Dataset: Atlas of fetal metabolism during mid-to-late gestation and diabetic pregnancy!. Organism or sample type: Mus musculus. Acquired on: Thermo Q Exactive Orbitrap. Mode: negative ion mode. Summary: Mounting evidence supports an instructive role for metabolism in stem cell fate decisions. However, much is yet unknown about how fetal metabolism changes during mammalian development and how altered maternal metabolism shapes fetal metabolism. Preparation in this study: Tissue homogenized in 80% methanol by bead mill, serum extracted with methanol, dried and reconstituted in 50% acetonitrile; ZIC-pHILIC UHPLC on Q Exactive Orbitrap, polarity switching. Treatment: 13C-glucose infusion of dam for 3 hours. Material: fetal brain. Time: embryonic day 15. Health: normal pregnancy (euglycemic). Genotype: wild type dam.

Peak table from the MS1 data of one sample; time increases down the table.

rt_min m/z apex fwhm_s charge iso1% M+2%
23.20 184.994 1.3e4 57 - - -
23.26 182.935 1.2e5 44 - - -
23.26 182.987 9.2e4 28 - - -
23.26 94.969 3.2e4 44 - - -
23.26 184.951 3.1e4 75 - - -
23.26 120.044 2.6e4 28 - - -
23.32 183.025 1.7e4 36 - - -
23.38 182.896 7.8e4 34 - - -
23.38 116.933 2.2e4 150 - - -
23.38 169.086 1.4e4 249 - - -
23.44 182.954 9.6e4 104 - - -
23.44 182.937 9.2e4 32 - - -
23.56 336.897 7.2e4 171 1 25 -
23.56 124.006 2.2e4 114 - - -
23.56 200.910 1.5e4 93 - - -
23.62 186.932 2.5e4 121 - - -
23.62 79.955 2.2e4 83 - - -
23.62 398.019 2.0e4 104 - - -
23.62 335.901 2.0e4 146 - - -
23.68 184.937 6.2e4 121 - - -
23.68 167.052 1.7e4 73 - - -
23.68 109.940 1.6e4 93 - - -
23.74 184.987 4.1e4 79 - - -
23.74 136.947 2.9e4 122 - - -
23.74 182.947 2.0e4 36 - - -
23.74 141.936 1.4e4 82 - - -
23.80 396.024 4.5e4 114 - - -
23.80 182.930 4.2e4 47 - - -
23.80 184.925 1.2e4 125 - - -
23.86 184.931 3.8e4 50 - - -
23.86 182.996 3.5e4 97 - - -
23.86 374.042 1.2e4 144 - - -
23.93 182.987 9.9e4 29 - - -
23.93 139.937 4.6e4 115 - - -
23.93 94.969 3.0e4 79 - - -
23.93 184.989 2.9e4 57 - - -
23.93 182.943 2.6e4 43 - - -
23.93 166.078 1.6e4 54 - - -
23.98 380.904 3.8e4 165 - - -
23.98 167.052 1.6e4 54 - - -
24.05 182.979 3.3e4 54 - - -
24.17 182.896 8.2e4 26 - - -
24.17 182.947 3.8e4 33 - - -
24.17 184.932 3.8e4 241 - - -
24.17 182.981 3.1e4 40 - - -
24.17 166.060 1.4e4 36 - - -
24.23 184.893 2.6e4 105 - - -
24.23 94.954 2.1e4 105 - - -
24.35 166.028 2.4e4 54 - - -
24.35 79.955 2.4e4 76 - - -
24.35 94.982 1.5e4 51 - - -
24.41 183.029 7.9e4 40 - - -
24.41 94.991 6.2e4 50 - - -
24.41 259.920 2.4e4 189 - - -
24.41 440.870 2.4e4 137 1 32 -
24.47 77.013 1.5e4 83 - - -
24.53 241.964 1.9e4 162 - - -
24.53 379.908 1.8e4 151 - - -
24.59 182.987 9.6e4 64 - - -
24.59 184.951 3.1e4 143 - - -
24.59 166.029 2.6e4 36 - - -
24.59 165.997 1.7e4 61 - - -
24.65 182.991 9.3e4 25 - - -
24.65 184.891 1.9e4 57 - - -
24.71 182.898 8.4e4 25 - - -
24.71 77.013 1.7e4 14 - - -
24.82 109.003 1.4e4 50 - - -
24.88 182.943 2.0e4 54 - - -
24.94 182.988 1.0e5 72 - - -
24.94 183.029 9.1e4 25 - - -
24.94 166.076 2.6e4 61 - - -
24.94 166.045 1.7e4 57 - - -
25.00 182.937 1.1e5 36 - - -
25.06 302.927 2.8e4 190 - - -
25.18 94.969 2.2e4 72 - - -
25.24 182.991 1.1e5 36 - - -
25.24 301.930 1.5e4 165 - - -
25.42 184.952 2.8e4 68 - - -
25.54 182.897 9.1e4 28 - - -
25.54 184.986 3.4e4 14 - - -
25.54 184.894 2.9e4 39 - - -
25.54 167.052 1.9e4 61 - - -
25.60 184.966 7.4e4 154 - - -
25.60 166.059 1.4e4 54 - - -
25.66 166.111 1.4e4 61 - - -
25.72 185.028 2.0e4 39 - - -
25.72 166.060 1.7e4 75 - - -
25.84 182.956 9.4e4 115 - - -
25.89 182.983 1.5e4 28 - - -
25.96 106.039 1.7e4 65 - - -
26.02 167.052 1.8e4 25 - - -
26.14 183.029 9.1e4 21 - - -
26.14 95.004 1.5e4 75 - - -
26.25 167.052 1.9e4 35 - - -
26.31 182.937 1.1e5 39 - - -
26.31 182.899 5.8e4 21 - - -
26.43 182.956 9.8e4 94 - - -
26.49 184.951 3.0e4 100 - - -
26.55 106.039 6.3e4 14 - - -
26.61 182.928 2.6e4 39 - - -
26.61 77.013 1.8e4 128 - - -
26.61 166.060 1.7e4 46 - - -
26.67 79.955 2.8e4 132 - - -
26.67 165.998 1.5e4 39 - - -
26.73 183.028 1.1e5 21 - - -
26.73 185.026 3.8e4 21 - - -
26.73 166.109 2.5e4 39 - - -
26.73 166.065 1.9e4 334 - - -
26.84 166.060 1.8e4 31 - - -
26.90 182.990 1.2e5 88 - - -
26.90 184.988 4.0e4 96 - - -
26.90 167.052 1.8e4 17 - - -
27.13 166.111 2.0e4 24 - - -
27.19 182.987 9.7e4 63 - - -
27.19 166.045 1.9e4 102 - - -
27.25 182.898 7.8e4 49 - - -
27.25 182.981 1.6e4 56 - - -
27.59 184.985 3.5e4 21 - - -
